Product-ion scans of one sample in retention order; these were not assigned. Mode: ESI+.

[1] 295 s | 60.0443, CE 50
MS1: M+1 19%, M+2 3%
(42.0338 0.016) (43.0178 0.383) (60.0443 1.000)

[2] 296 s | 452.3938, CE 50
(56.8666 0.920) (61.7052 0.951) (72.7564 0.979) (93.0412 1.000) (221.4601 0.979) (249.2139 0.971) (265.9427 0.988)

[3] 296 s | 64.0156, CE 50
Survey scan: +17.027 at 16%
(40.0776 1.000)

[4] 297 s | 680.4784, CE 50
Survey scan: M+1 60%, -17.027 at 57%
(83.9725 1.000) (109.5496 0.868) (146.1891 0.863) (207.7437 0.994)

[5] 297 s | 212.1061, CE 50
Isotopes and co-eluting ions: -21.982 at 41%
(58.0652 1.000) (87.0925 0.311) (168.0695 0.723)

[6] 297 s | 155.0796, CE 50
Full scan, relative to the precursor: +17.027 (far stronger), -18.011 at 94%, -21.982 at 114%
(67.0543 0.994) (82.0603 0.684) (83.9280 0.696) (109.0742 1.000)

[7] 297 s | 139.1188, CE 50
(44.0485 0.018) (46.0642 0.051) (47.0531 0.136) (92.1101 1.000) (139.1197 0.050)

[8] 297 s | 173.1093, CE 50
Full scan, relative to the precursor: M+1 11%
(54.4236 0.070) (79.6018 0.067) (126.1010 0.517) (127.1046 1.000) (173.1082 0.086)

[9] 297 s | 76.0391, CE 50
(76.0394 1.000)

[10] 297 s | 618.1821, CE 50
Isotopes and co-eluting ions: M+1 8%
(137.8889 0.112) (293.7892 0.139) (486.1242 0.160) (499.1448 0.206) (500.1431 0.393) (501.1396 1.000) (560.1582 0.582)

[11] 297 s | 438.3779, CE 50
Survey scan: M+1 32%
(60.2952 0.782) (60.6602 0.832) (83.2425 0.856) (89.0595 1.000) (227.2816 0.915) (319.8056 0.895)

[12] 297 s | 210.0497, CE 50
(61.9683 0.927) (61.9906 1.000) (85.6239 0.944) (146.7803 0.880) (165.3637 0.930)

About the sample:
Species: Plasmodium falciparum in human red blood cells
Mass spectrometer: Thermo Orbitrap Exploris 240
Dose: 41 µM
Health: infected
Strain: PfD7-GFP
Time: 8 h
Material: red blood cells
Sample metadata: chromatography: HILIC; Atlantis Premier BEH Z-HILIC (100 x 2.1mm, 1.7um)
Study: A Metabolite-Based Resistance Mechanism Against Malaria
